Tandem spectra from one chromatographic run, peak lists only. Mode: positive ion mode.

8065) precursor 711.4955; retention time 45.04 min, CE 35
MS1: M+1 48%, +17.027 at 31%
```text
	407.385 / 20
	427.134 / 22
	429.424 / 26
	441.166 / 31
	447.424 / 33
	469.208 / 37
	507.498 / 19
	567.420 / 34
	575.933 / 47
	598.449 / 45
	599.563 / 999
	613.328 / 31
	613.939 / 37
	641.279 / 52
```

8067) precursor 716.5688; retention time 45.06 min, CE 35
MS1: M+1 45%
```text
	261.221 / 198
	452.991 / 343
	486.444 / 569
	502.395 / 426
	554.449 / 999
	562.464 / 617
	573.247 / 168
	604.353 / 247
	618.411 / 716
	698.765 / 443
```

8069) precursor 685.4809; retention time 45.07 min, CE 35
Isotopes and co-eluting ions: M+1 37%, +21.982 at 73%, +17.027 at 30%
```text
	298.928 / 204
	406.212 / 188
	427.398 / 76
	431.435 / 178
	442.175 / 149
	455.451 / 61
	573.504 / 999
	587.326 / 418
	601.006 / 83
	605.805 / 215
	606.491 / 126
	625.457 / 284
	667.227 / 234
	676.370 / 321
```

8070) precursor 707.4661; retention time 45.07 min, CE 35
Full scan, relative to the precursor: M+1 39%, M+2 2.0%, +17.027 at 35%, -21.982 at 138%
```text
	471.453 / 16
	521.515 / 39
	539.474 / 31
	559.470 / 17
	573.484 / 23
	577.450 / 32
	595.456 / 999
	609.326 / 19
	613.554 / 61
	675.491 / 12
	689.342 / 19
```

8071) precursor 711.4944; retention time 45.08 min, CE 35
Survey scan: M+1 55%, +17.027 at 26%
```text
	317.302 / 28
	563.543 / 15
	581.443 / 13
	597.898 / 34
	599.468 / 999
	613.578 / 22
	693.331 / 33
```

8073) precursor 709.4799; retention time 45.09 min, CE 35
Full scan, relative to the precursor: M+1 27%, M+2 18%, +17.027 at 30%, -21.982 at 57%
```text
	309.352 / 67
	397.032 / 35
	453.212 / 47
	467.490 / 38
	477.158 / 38
	500.543 / 49
	510.251 / 40
	561.284 / 44
	574.779 / 43
	575.530 / 86
	596.357 / 179
	597.553 / 999
	611.427 / 159
	691.494 / 149
```

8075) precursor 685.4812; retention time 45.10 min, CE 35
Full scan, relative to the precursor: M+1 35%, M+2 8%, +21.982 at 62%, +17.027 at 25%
```text
	275.074 / 134
	425.697 / 64
	428.971 / 91
	492.351 / 85
	560.237 / 210
	561.526 / 252
	573.624 / 572
	587.630 / 999
	594.385 / 83
	625.205 / 173
	627.888 / 242
	639.416 / 78
	649.502 / 60
	667.261 / 204
```

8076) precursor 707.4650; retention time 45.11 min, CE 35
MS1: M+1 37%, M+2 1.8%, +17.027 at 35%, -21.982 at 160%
```text
	315.249 / 12
	415.320 / 14
	451.476 / 21
	497.471 / 12
	509.558 / 15
	521.451 / 24
	559.620 / 12
	573.623 / 30
	577.599 / 37
	595.453 / 999
	609.257 / 13
	613.568 / 57
	675.116 / 12
	689.470 / 12
```

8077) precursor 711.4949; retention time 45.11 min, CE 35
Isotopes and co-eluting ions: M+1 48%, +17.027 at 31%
```text
	377.431 / 45
	451.292 / 42
	479.205 / 38
	490.790 / 40
	524.442 / 47
	525.473 / 20
	598.722 / 105
	599.558 / 999
	613.633 / 125
	615.887 / 43
	617.279 / 28
	640.612 / 28
	668.318 / 36
	693.409 / 24
```

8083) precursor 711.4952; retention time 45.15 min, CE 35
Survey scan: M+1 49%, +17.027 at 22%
```text
	450.388 / 15
	463.516 / 22
	482.947 / 19
	489.073 / 14
	499.317 / 25
	507.192 / 16
	553.090 / 15
	563.625 / 27
	581.353 / 15
	599.609 / 999
	613.415 / 28
	633.265 / 16
	693.728 / 19
	695.495 / 15
```

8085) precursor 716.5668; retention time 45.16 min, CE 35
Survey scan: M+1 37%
```text
	354.869 / 243
	360.167 / 115
	366.242 / 246
	368.026 / 532
	371.144 / 369
	491.445 / 233
	573.583 / 247
	578.450 / 332
	586.695 / 967
	604.662 / 426
	672.469 / 388
	698.775 / 377
	700.637 / 999
```

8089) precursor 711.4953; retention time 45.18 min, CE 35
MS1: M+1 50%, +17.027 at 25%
```text
	401.188 / 11
	563.469 / 20
	581.343 / 16
	597.995 / 10
	599.490 / 999
	613.351 / 13
	693.458 / 27
```

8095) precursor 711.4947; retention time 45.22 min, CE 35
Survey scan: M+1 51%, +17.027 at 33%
```text
	273.736 / 27
	431.001 / 19
	442.383 / 19
	488.847 / 65
	496.527 / 26
	539.434 / 54
	563.516 / 59
	570.065 / 46
	597.608 / 24
	598.549 / 175
	599.498 / 999
	613.422 / 77
	692.374 / 18
	693.418 / 56
```

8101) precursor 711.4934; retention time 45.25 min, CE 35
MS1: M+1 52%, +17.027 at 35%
```text
	305.182 / 15
	499.244 / 11
	543.481 / 15
	596.180 / 11
	599.542 / 999
	613.565 / 66
	675.415 / 14
	693.511 / 97
```

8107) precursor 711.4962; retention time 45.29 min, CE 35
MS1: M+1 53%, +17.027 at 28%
```text
	398.296 / 16
	514.431 / 12
	563.402 / 12
	581.358 / 12
	599.540 / 999
	613.516 / 23
	679.402 / 35
	692.831 / 15
	693.696 / 25
```

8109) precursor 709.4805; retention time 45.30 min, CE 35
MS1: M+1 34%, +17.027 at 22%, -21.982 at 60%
```text
	258.251 / 28
	453.343 / 47
	467.104 / 32
	471.412 / 59
	491.396 / 31
	522.762 / 43
	525.293 / 48
	596.579 / 319
	597.595 / 999
	611.712 / 52
	614.467 / 35
	638.458 / 31
	690.369 / 29
	691.519 / 58
```

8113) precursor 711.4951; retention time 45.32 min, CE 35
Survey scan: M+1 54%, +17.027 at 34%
```text
	380.222 / 24
	396.915 / 18
	427.349 / 16
	434.902 / 17
	467.198 / 13
	525.323 / 16
	563.470 / 12
	568.462 / 16
	581.435 / 73
	584.434 / 12
	599.546 / 999
	613.563 / 53
	651.913 / 11
	693.457 / 28
```

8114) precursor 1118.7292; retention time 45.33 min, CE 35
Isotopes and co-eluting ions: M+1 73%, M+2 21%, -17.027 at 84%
```text
	604.687 / 519
	654.438 / 496
	732.415 / 527
	827.191 / 350
	909.595 / 999
	915.773 / 497
	971.646 / 805
	1008.694 / 353
	1034.540 / 576
	1072.240 / 563
	1074.600 / 974
	1077.702 / 870
	1089.304 / 986
	1091.825 / 788
```

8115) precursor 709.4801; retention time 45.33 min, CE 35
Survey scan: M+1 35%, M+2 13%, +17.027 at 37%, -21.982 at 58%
```text
	323.007 / 35
	423.204 / 34
	453.362 / 74
	466.943 / 41
	523.866 / 33
	553.265 / 52
	575.663 / 54
	592.717 / 63
	595.449 / 68
	596.484 / 137
	597.508 / 999
	611.347 / 132
	638.250 / 32
	691.349 / 132
```

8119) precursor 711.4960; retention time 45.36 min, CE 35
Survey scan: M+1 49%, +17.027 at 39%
```text
	317.245 / 11
	543.188 / 16
	563.538 / 14
	581.497 / 16
	599.455 / 999
	613.412 / 16
	693.188 / 31
```

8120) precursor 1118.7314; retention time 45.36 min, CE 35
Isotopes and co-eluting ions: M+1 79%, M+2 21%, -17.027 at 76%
```text
	586.621 / 698
	649.469 / 399
	910.460 / 482
	922.547 / 803
	957.899 / 385
	980.474 / 533
	1004.481 / 716
	1006.568 / 630
	1008.143 / 674
	1013.838 / 558
	1020.988 / 694
	1050.545 / 399
	1075.566 / 999
	1091.820 / 752
```

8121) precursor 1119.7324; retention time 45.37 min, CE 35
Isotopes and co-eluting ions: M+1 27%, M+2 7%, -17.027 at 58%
```text
	458.395 / 293
	736.506 / 410
	763.553 / 803
	877.555 / 505
	896.597 / 374
	929.658 / 221
	948.610 / 658
	994.560 / 334
	999.477 / 295
	1008.579 / 628
	1013.560 / 394
	1075.272 / 259
	1091.502 / 999
	1092.633 / 659
```

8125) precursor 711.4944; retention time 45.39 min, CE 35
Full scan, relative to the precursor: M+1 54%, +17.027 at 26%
```text
	300.904 / 13
	353.414 / 24
	369.718 / 33
	393.479 / 13
	403.652 / 12
	553.516 / 21
	595.159 / 12
	598.288 / 31
	599.498 / 999
	613.383 / 24
	615.485 / 19
	628.732 / 19
	631.707 / 17
	678.550 / 12
```

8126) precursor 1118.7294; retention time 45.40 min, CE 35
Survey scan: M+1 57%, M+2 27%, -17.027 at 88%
```text
	491.868 / 622
	604.222 / 243
	738.516 / 433
	763.300 / 258
	827.493 / 424
	913.858 / 203
	930.376 / 402
	960.298 / 264
	985.824 / 246
	1005.787 / 358
	1008.847 / 654
	1075.823 / 344
	1089.135 / 333
	1091.434 / 999
```

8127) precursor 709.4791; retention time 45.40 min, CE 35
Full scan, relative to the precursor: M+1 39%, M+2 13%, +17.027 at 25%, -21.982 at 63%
```text
	305.310 / 50
	500.529 / 55
	523.374 / 35
	540.558 / 61
	575.650 / 76
	579.523 / 52
	595.736 / 33
	596.572 / 477
	597.490 / 999
	598.139 / 53
	611.395 / 115
	638.380 / 40
	690.637 / 58
	691.526 / 74
```

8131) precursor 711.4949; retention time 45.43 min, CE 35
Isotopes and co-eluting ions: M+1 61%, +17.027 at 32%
```text
	317.270 / 44
	343.086 / 13
	399.219 / 32
	485.154 / 16
	555.259 / 15
	571.075 / 32
	595.188 / 14
	597.471 / 25
	598.936 / 206
	599.611 / 999
	613.424 / 39
	675.711 / 13
	692.613 / 15
	693.964 / 39
```

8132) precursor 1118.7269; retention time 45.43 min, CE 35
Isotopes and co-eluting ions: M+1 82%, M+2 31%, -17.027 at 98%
```text
	588.496 / 451
	740.695 / 519
	867.071 / 540
	910.344 / 744
	961.642 / 546
	962.607 / 515
	998.491 / 787
	1007.255 / 493
	1008.584 / 999
	1031.795 / 582
	1075.702 / 626
	1090.383 / 732
	1091.604 / 979
	1101.570 / 593
```

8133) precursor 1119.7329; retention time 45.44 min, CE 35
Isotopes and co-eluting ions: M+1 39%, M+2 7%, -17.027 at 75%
```text
	477.366 / 98
	731.413 / 117
	763.805 / 119
	781.839 / 97
	866.623 / 118
	962.542 / 143
	990.430 / 120
	1009.034 / 145
	1022.708 / 134
	1061.593 / 161
	1075.605 / 616
	1089.901 / 131
	1091.757 / 999
	1092.688 / 390
```

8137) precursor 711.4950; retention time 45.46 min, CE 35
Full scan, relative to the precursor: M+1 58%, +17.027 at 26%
```text
	210.025 / 14
	245.176 / 16
	336.847 / 23
	339.356 / 15
	416.376 / 11
	465.152 / 23
	486.445 / 21
	543.345 / 22
	598.407 / 32
	599.530 / 999
	613.280 / 40
	617.539 / 21
	692.572 / 15
	693.414 / 14
```

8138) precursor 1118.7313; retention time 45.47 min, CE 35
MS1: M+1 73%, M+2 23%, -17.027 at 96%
```text
	406.283 / 385
	606.182 / 708
	763.158 / 575
	816.458 / 401
	852.341 / 393
	877.732 / 599
	880.701 / 426
	883.554 / 355
	928.781 / 402
	962.551 / 656
	1004.773 / 999
	1007.547 / 647
	1090.814 / 793
	1091.714 / 846
```

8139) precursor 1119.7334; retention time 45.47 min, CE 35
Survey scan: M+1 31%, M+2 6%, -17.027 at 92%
```text
	480.219 / 171
	634.505 / 192
	705.479 / 372
	776.268 / 171
	868.702 / 296
	871.614 / 248
	962.303 / 213
	991.459 / 185
	1005.943 / 202
	1008.500 / 605
	1021.738 / 326
	1075.782 / 602
	1091.482 / 999
	1092.530 / 410
```

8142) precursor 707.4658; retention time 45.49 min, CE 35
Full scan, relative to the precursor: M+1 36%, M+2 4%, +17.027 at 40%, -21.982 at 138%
```text
	333.372 / 11
	411.446 / 10
	451.304 / 13
	493.431 / 11
	503.487 / 10
	521.478 / 42
	539.557 / 31
	572.931 / 12
	577.474 / 25
	595.444 / 999
	609.568 / 22
	613.521 / 39
	675.101 / 17
	689.304 / 17
```

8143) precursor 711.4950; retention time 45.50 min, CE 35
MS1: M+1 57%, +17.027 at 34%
```text
	341.656 / 23
	362.139 / 32
	388.736 / 19
	403.300 / 14
	413.369 / 15
	517.115 / 13
	545.280 / 26
	563.562 / 38
	581.495 / 14
	599.550 / 999
	613.286 / 69
	675.663 / 33
	679.360 / 18
	693.286 / 39
```

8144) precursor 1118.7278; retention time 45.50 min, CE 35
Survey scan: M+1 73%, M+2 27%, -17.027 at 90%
```text
	513.534 / 185
	550.259 / 236
	602.551 / 405
	681.469 / 157
	720.532 / 121
	895.886 / 509
	906.441 / 117
	910.462 / 143
	961.435 / 243
	962.656 / 119
	1008.798 / 506
	1013.872 / 175
	1091.518 / 999
	1092.124 / 289
```

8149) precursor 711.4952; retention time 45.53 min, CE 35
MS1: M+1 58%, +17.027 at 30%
```text
	317.191 / 15
	319.272 / 49
	339.334 / 21
	375.226 / 33
	417.409 / 64
	557.563 / 40
	563.487 / 36
	568.293 / 24
	598.401 / 108
	599.489 / 999
	639.495 / 21
	640.438 / 26
	693.185 / 80
	694.339 / 20
```

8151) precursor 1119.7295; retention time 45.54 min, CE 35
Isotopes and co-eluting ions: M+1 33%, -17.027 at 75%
```text
	833.500 / 373
	877.376 / 372
	881.338 / 382
	914.625 / 460
	948.444 / 409
	962.807 / 524
	973.503 / 293
	1008.884 / 358
	1014.129 / 296
	1059.597 / 430
	1089.553 / 402
	1091.557 / 999
	1092.506 / 425
	1101.659 / 491
```

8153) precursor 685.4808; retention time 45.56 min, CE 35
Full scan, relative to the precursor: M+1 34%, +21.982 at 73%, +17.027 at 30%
```text
	317.364 / 262
	341.073 / 353
	426.455 / 238
	473.411 / 447
	554.108 / 307
	573.561 / 826
	586.944 / 752
	587.570 / 999
	591.623 / 500
	605.492 / 407
	626.764 / 698
	627.557 / 417
	635.198 / 718
	667.644 / 517
```

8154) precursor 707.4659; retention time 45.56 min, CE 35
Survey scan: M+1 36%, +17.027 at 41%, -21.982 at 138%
```text
	283.133 / 22
	479.408 / 15
	503.293 / 22
	521.336 / 16
	539.557 / 23
	541.657 / 18
	544.399 / 14
	559.500 / 28
	573.395 / 26
	577.380 / 29
	595.457 / 999
	609.477 / 26
	613.679 / 72
	689.185 / 64
```

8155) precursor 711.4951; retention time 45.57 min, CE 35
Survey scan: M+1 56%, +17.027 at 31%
```text
	281.317 / 12
	404.464 / 13
	455.708 / 14
	467.096 / 12
	473.849 / 22
	507.697 / 15
	563.460 / 14
	581.110 / 13
	581.726 / 16
	583.129 / 12
	597.777 / 27
	599.558 / 999
	613.386 / 81
	693.397 / 99
```

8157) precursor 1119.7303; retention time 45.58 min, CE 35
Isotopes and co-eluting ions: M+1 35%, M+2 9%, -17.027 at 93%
```text
	652.492 / 135
	722.698 / 117
	777.396 / 149
	910.478 / 243
	933.839 / 255
	976.722 / 172
	979.734 / 145
	987.704 / 97
	1008.670 / 265
	1009.706 / 122
	1073.695 / 140
	1089.882 / 152
	1091.622 / 999
	1092.641 / 493
```

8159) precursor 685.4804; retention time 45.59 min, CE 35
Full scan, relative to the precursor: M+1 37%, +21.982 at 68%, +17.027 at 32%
```text
	317.281 / 103
	323.322 / 203
	395.268 / 137
	488.233 / 378
	499.252 / 227
	573.577 / 999
	587.526 / 259
	596.268 / 139
	622.150 / 169
	627.487 / 115
	641.595 / 107
	653.168 / 135
	653.847 / 212
	667.324 / 336
```

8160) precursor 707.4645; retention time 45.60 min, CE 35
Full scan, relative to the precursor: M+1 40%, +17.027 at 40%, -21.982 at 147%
```text
	317.345 / 18
	371.317 / 18
	381.374 / 58
	451.340 / 32
	499.121 / 24
	503.940 / 22
	521.382 / 26
	571.509 / 21
	594.509 / 31
	595.497 / 999
	609.369 / 24
	613.534 / 65
	689.562 / 29
	690.577 / 36
```

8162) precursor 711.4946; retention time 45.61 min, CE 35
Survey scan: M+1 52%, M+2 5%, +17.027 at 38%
```text
	329.382 / 21
	383.378 / 16
	387.474 / 23
	398.879 / 20
	416.105 / 15
	437.291 / 16
	467.351 / 39
	525.528 / 16
	563.512 / 19
	599.521 / 999
	612.253 / 13
	613.487 / 37
	675.484 / 35
	683.446 / 12
```

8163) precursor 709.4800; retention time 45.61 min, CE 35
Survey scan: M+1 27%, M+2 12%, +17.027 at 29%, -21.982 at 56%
```text
	299.266 / 43
	397.140 / 30
	410.412 / 32
	467.459 / 39
	526.741 / 25
	542.317 / 22
	571.334 / 37
	579.577 / 40
	596.480 / 740
	597.559 / 999
	611.356 / 60
	620.692 / 27
	639.540 / 62
	691.223 / 85
```

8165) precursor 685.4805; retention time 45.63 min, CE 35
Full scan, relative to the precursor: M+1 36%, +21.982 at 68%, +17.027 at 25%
```text
	275.073 / 183
	317.329 / 516
	349.310 / 204
	400.972 / 139
	403.138 / 304
	461.184 / 134
	564.442 / 260
	573.237 / 999
	587.705 / 502
	596.411 / 573
	625.565 / 161
	627.699 / 399
	650.276 / 142
	667.327 / 476
```

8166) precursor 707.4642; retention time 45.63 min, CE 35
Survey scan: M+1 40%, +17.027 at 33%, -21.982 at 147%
```text
	447.511 / 35
	451.355 / 21
	503.318 / 25
	521.500 / 25
	525.447 / 20
	539.564 / 26
	559.643 / 22
	573.468 / 36
	577.554 / 28
	595.474 / 999
	613.660 / 41
	671.029 / 27
	689.343 / 27
	690.549 / 21
```

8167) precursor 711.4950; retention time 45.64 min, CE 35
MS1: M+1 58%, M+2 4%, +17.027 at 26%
```text
	209.238 / 25
	281.226 / 25
	392.433 / 23
	393.313 / 19
	525.654 / 34
	563.635 / 45
	598.577 / 57
	599.480 / 999
	600.613 / 58
	613.372 / 63
	618.253 / 20
	619.651 / 42
	640.321 / 24
	693.223 / 113
```

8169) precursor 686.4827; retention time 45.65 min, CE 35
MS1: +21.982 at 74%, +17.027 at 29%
```text
	308.235 / 306
	372.987 / 305
	379.410 / 408
	391.253 / 416
	430.162 / 416
	431.088 / 789
	509.787 / 285
	523.238 / 460
	545.304 / 597
	565.713 / 601
	574.343 / 999
	599.246 / 350
	650.462 / 291
	668.629 / 307
```

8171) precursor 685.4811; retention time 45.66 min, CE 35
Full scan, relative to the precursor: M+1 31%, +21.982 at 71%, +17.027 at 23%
```text
	317.277 / 246
	335.050 / 148
	337.099 / 320
	564.634 / 344
	573.405 / 999
	596.399 / 463
	611.595 / 143
	616.809 / 220
	621.232 / 128
	627.448 / 161
	643.100 / 216
	652.999 / 131
	667.555 / 442
	669.864 / 112
```

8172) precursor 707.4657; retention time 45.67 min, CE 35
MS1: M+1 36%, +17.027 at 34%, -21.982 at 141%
```text
	315.214 / 14
	387.242 / 24
	467.040 / 15
	488.881 / 18
	503.465 / 13
	521.297 / 27
	538.937 / 13
	559.230 / 15
	573.433 / 29
	588.540 / 14
	595.490 / 999
	609.485 / 13
	613.570 / 70
	689.531 / 43
```

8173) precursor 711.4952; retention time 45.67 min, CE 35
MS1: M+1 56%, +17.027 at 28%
```text
	222.156 / 26
	375.006 / 21
	376.400 / 26
	535.619 / 22
	543.712 / 20
	581.394 / 46
	587.357 / 35
	598.655 / 205
	599.491 / 999
	613.219 / 32
	617.808 / 32
	622.137 / 32
	637.963 / 54
	693.499 / 53
```

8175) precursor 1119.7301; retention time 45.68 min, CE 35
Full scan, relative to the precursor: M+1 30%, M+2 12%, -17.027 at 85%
```text
	421.484 / 169
	654.777 / 164
	669.951 / 170
	801.809 / 197
	876.861 / 191
	880.578 / 367
	912.937 / 188
	966.011 / 366
	1033.631 / 282
	1048.595 / 224
	1075.677 / 234
	1091.501 / 999
	1092.871 / 397
	1102.561 / 412
```

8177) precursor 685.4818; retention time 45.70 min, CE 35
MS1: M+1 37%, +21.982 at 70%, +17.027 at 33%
```text
	261.120 / 269
	268.000 / 126
	275.175 / 134
	317.241 / 416
	401.918 / 116
	522.063 / 195
	573.276 / 743
	587.321 / 430
	593.096 / 89
	596.292 / 999
	605.851 / 324
	633.752 / 99
	658.369 / 106
	666.879 / 272
```

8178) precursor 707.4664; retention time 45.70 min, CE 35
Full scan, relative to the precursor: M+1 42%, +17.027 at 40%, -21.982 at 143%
```text
	411.429 / 13
	451.522 / 14
	475.569 / 12
	511.512 / 10
	521.537 / 26
	539.729 / 14
	577.528 / 17
	595.524 / 999
	609.422 / 18
	613.583 / 50
	675.630 / 15
	689.266 / 24
```

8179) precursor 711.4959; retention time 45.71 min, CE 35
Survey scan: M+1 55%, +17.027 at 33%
```text
	525.170 / 10
	543.362 / 12
	581.464 / 22
	597.489 / 19
	599.420 / 999
	613.235 / 33
	693.663 / 22
```

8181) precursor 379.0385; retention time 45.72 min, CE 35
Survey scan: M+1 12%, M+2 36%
```text
	310.016 / 277
	310.987 / 999
```

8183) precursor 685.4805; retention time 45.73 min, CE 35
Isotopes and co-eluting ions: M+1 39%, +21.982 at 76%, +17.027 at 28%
```text
	405.209 / 134
	424.849 / 150
	429.099 / 236
	473.311 / 214
	476.175 / 507
	516.307 / 183
	553.096 / 68
	573.307 / 999
	587.339 / 174
	596.390 / 74
	601.507 / 411
	626.383 / 277
	627.015 / 187
	667.473 / 212
```

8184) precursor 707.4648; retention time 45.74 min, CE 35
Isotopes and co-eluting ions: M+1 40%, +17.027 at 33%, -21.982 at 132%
```text
	227.194 / 23
	429.342 / 17
	447.133 / 25
	464.347 / 23
	469.167 / 20
	503.428 / 20
	511.410 / 19
	521.700 / 19
	539.395 / 39
	573.133 / 15
	595.422 / 999
	609.286 / 26
	613.464 / 72
	679.563 / 18
```

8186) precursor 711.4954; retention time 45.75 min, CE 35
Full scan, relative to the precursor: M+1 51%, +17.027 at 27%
```text
	411.473 / 15
	555.113 / 13
	581.671 / 35
	597.377 / 19
	598.915 / 169
	599.611 / 999
	613.461 / 79
	617.486 / 25
	631.692 / 47
	639.658 / 29
	692.667 / 14
	693.723 / 12
```

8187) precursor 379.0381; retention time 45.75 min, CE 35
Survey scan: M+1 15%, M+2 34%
```text
	309.967 / 287
	310.968 / 999
```

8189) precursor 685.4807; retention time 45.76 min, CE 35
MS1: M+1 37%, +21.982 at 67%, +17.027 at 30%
```text
	267.311 / 402
	391.264 / 83
	441.335 / 180
	473.398 / 344
	558.492 / 158
	573.581 / 999
	587.447 / 542
	596.425 / 508
	605.637 / 458
	613.540 / 133
	621.215 / 110
	657.402 / 178
	667.725 / 183
	668.538 / 238
```

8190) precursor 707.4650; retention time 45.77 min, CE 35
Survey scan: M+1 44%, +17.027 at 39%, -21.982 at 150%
```text
	301.338 / 31
	409.380 / 19
	447.404 / 22
	451.365 / 36
	503.451 / 34
	509.293 / 23
	521.516 / 23
	539.459 / 33
	573.465 / 21
	595.470 / 999
	609.518 / 32
	613.512 / 137
	675.246 / 24
	690.472 / 64
```

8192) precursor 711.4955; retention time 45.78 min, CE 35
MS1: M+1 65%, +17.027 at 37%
```text
	286.774 / 13
	391.477 / 12
	489.384 / 14
	501.426 / 16
	543.640 / 13
	545.488 / 14
	551.574 / 19
	599.523 / 999
	601.490 / 25
	613.532 / 66
	637.750 / 19
	676.205 / 17
	679.489 / 17
	693.584 / 20
```

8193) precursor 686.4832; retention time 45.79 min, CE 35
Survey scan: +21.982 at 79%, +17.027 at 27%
```text
	206.915 / 280
	318.342 / 332
	327.335 / 180
	474.223 / 365
	503.757 / 304
	536.688 / 212
	545.528 / 999
	561.569 / 713
	573.663 / 418
	574.457 / 756
	588.393 / 739
	617.843 / 214
	626.191 / 619
	668.523 / 862
```

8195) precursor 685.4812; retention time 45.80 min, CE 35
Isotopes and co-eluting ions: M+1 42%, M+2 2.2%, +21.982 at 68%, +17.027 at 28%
```text
	317.070 / 48
	334.302 / 58
	405.253 / 82
	473.075 / 233
	499.296 / 98
	545.687 / 66
	555.684 / 73
	573.222 / 999
	587.536 / 300
	596.501 / 66
	604.123 / 77
	605.634 / 102
	653.262 / 89
	666.760 / 50
```

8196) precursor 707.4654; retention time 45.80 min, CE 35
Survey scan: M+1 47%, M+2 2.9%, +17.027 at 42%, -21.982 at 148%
```text
	301.347 / 14
	401.215 / 14
	425.313 / 16
	498.241 / 13
	509.405 / 18
	521.493 / 20
	539.259 / 20
	559.484 / 20
	573.565 / 30
	577.484 / 12
	595.507 / 999
	613.516 / 42
	674.002 / 20
	689.547 / 24
```

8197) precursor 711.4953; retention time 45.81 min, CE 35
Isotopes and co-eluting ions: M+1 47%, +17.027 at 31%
```text
	205.128 / 17
	317.367 / 15
	347.343 / 16
	422.444 / 19
	487.268 / 23
	525.421 / 22
	545.122 / 53
	598.825 / 134
	599.464 / 999
	600.207 / 15
	613.413 / 30
	629.381 / 20
	679.617 / 25
	693.407 / 32
```

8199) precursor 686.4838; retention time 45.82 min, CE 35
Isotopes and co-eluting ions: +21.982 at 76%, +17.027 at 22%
```text
	240.272 / 669
	382.167 / 275
	408.456 / 758
	415.492 / 238
	425.269 / 241
	445.211 / 419
	448.125 / 226
	459.456 / 922
	524.263 / 423
	545.244 / 600
	574.552 / 910
	588.586 / 338
	654.168 / 345
	668.489 / 999
```

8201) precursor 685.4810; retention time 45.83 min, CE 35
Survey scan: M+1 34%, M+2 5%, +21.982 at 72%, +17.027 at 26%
```text
	317.235 / 207
	401.183 / 204
	429.462 / 126
	467.563 / 187
	540.911 / 179
	564.398 / 104
	573.392 / 999
	587.271 / 525
	588.778 / 143
	605.645 / 441
	626.267 / 94
	628.572 / 121
	629.963 / 105
	642.128 / 147
```

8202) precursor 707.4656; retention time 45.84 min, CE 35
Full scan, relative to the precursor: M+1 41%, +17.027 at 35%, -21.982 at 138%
```text
	521.385 / 17
	573.466 / 12
	577.422 / 26
	595.439 / 999
	613.544 / 24
	689.457 / 14
```

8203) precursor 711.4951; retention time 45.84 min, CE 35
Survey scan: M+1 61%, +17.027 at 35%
```text
	306.969 / 17
	419.288 / 22
	499.431 / 40
	501.341 / 36
	503.421 / 47
	549.109 / 20
	581.380 / 45
	597.917 / 34
	598.818 / 24
	599.454 / 999
	600.058 / 26
	620.427 / 17
	675.409 / 32
	693.501 / 18
```

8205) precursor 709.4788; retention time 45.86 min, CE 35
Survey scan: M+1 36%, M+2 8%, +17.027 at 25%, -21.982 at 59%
```text
	223.218 / 22
	409.269 / 29
	425.312 / 22
	429.176 / 43
	471.286 / 37
	522.479 / 35
	523.479 / 24
	561.413 / 44
	575.319 / 76
	597.356 / 999
	611.688 / 71
	615.136 / 22
	617.099 / 24
	691.127 / 51
```

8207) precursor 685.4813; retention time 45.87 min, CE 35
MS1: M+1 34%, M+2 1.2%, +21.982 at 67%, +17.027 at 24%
```text
	317.233 / 641
	355.331 / 240
	425.284 / 159
	431.526 / 148
	473.509 / 84
	475.410 / 138
	499.558 / 147
	540.302 / 121
	573.347 / 999
	587.479 / 140
	627.395 / 261
	641.344 / 112
	653.417 / 92
	667.190 / 186
```

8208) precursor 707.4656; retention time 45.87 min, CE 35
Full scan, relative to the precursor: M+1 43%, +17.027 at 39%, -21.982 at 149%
```text
	349.280 / 14
	383.205 / 13
	447.302 / 16
	451.413 / 19
	493.350 / 14
	531.901 / 15
	539.311 / 25
	559.417 / 27
	573.512 / 37
	577.614 / 14
	595.407 / 999
	609.550 / 18
	613.588 / 62
	675.337 / 52
```

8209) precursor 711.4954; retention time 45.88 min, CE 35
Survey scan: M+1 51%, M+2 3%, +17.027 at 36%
```text
	267.250 / 11
	412.347 / 28
	479.557 / 22
	521.069 / 16
	523.451 / 15
	563.587 / 24
	581.271 / 14
	595.485 / 15
	597.834 / 30
	599.520 / 999
	693.491 / 59
```

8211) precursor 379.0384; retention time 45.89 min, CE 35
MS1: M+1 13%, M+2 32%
```text
	309.986 / 317
	310.940 / 999
```

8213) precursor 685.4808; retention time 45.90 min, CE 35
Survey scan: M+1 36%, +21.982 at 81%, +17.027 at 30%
```text
	317.193 / 200
	414.509 / 124
	455.462 / 170
	487.505 / 113
	552.749 / 151
	573.427 / 999
	587.323 / 741
	605.024 / 95
	626.030 / 167
	627.215 / 111
	629.294 / 126
	649.914 / 152
	653.532 / 121
	666.837 / 270
```

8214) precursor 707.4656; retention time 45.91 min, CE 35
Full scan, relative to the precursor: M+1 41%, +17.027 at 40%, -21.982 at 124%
```text
	393.360 / 13
	447.270 / 26
	451.247 / 18
	453.374 / 15
	483.522 / 13
	521.534 / 26
	539.509 / 19
	559.904 / 20
	573.413 / 47
	595.484 / 999
	609.461 / 42
	613.411 / 97
	675.388 / 16
	688.978 / 29
```

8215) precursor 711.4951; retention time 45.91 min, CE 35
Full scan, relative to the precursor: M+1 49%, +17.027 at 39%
```text
	334.897 / 27
	367.279 / 18
	445.651 / 25
	463.205 / 19
	467.112 / 27
	543.490 / 30
	563.202 / 56
	583.590 / 59
	598.756 / 136
	599.503 / 999
	613.524 / 47
	660.769 / 24
	663.473 / 27
	693.351 / 74
```

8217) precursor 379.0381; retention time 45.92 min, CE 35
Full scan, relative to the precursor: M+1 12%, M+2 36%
```text
	310.053 / 439
	310.956 / 999
```

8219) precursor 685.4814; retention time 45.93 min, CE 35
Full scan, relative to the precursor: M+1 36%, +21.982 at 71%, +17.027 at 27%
```text
	262.032 / 168
	313.368 / 405
	339.289 / 193
	345.734 / 201
	372.906 / 149
	453.248 / 241
	471.118 / 264
	476.276 / 199
	511.469 / 189
	573.273 / 622
	587.700 / 303
	607.192 / 146
	627.324 / 207
	667.387 / 999
```

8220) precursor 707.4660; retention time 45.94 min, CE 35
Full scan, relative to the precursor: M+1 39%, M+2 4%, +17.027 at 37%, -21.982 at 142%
```text
	451.293 / 18
	465.448 / 11
	503.389 / 11
	521.542 / 35
	559.435 / 25
	573.530 / 43
	577.469 / 46
	595.491 / 999
	609.376 / 15
	613.580 / 46
	675.459 / 12
	689.525 / 34
```

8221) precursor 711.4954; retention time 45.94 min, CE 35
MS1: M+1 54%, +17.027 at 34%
```text
	543.366 / 12
	563.492 / 12
	581.344 / 27
	599.508 / 999
	611.221 / 10
	613.181 / 39
	693.384 / 31
```

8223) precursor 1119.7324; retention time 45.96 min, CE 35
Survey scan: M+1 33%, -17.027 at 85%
```text
	636.191 / 73
	753.258 / 112
	832.686 / 90
	833.641 / 107
	877.541 / 143
	894.393 / 120
	896.457 / 78
	914.483 / 119
	1008.410 / 220
	1009.713 / 175
	1015.967 / 97
	1075.789 / 331
	1090.519 / 109
	1091.583 / 999
```

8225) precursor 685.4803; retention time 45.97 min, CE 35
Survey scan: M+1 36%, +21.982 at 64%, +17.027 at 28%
```text
	300.220 / 141
	317.357 / 246
	334.125 / 317
	335.240 / 166
	347.396 / 288
	474.288 / 145
	485.301 / 163
	507.993 / 162
	573.403 / 999
	587.270 / 410
	617.364 / 145
	625.337 / 122
	627.635 / 385
	663.711 / 225
```

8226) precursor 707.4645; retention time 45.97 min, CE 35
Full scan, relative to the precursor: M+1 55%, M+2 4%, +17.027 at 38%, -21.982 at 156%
```text
	317.240 / 13
	351.350 / 15
	383.121 / 16
	411.360 / 32
	453.458 / 24
	463.213 / 30
	469.334 / 14
	521.300 / 14
	573.644 / 16
	587.384 / 13
	595.431 / 999
	609.589 / 45
	613.628 / 47
	627.552 / 22
```

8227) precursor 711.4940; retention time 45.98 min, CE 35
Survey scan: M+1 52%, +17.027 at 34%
```text
	299.368 / 11
	491.512 / 11
	563.289 / 16
	599.485 / 999
	613.328 / 30
	675.425 / 18
	692.444 / 10
	693.569 / 53
```

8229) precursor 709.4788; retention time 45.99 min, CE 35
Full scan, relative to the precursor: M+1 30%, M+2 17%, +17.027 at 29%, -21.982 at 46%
```text
	355.383 / 29
	471.288 / 110
	500.513 / 29
	510.199 / 35
	540.710 / 53
	575.200 / 45
	595.510 / 48
	596.552 / 545
	597.530 / 999
	611.584 / 103
	614.554 / 42
	618.498 / 52
	638.468 / 35
	673.615 / 30
```

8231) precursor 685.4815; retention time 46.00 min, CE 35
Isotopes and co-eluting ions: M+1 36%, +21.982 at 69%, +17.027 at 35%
```text
	207.846 / 191
	275.233 / 166
	317.286 / 540
	360.674 / 186
	447.442 / 246
	461.202 / 189
	573.304 / 999
	580.485 / 297
	587.605 / 389
	591.624 / 234
	593.495 / 160
	625.371 / 409
	639.536 / 184
	667.220 / 180
```

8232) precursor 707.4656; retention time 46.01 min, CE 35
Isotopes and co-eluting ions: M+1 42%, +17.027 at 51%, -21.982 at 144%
```text
	317.285 / 15
	451.350 / 16
	465.322 / 12
	499.439 / 13
	503.495 / 14
	521.440 / 66
	539.536 / 25
	559.535 / 18
	573.541 / 56
	577.208 / 12
	595.503 / 999
	613.477 / 58
	675.442 / 23
	689.506 / 17
```

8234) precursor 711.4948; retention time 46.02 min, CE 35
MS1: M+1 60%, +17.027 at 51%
```text
	522.143 / 10
	563.486 / 23
	579.684 / 11
	581.532 / 33
	599.522 / 999
	613.241 / 15
	693.495 / 42
```

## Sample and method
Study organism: Brassica oleracea var. capitata
Acquired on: LTQ-FT (Thermo Fisher Scientific)
Sample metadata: organism: Brassica oleracea var. capitata; cultivar: Hatukoi; tissue: leaf
Study: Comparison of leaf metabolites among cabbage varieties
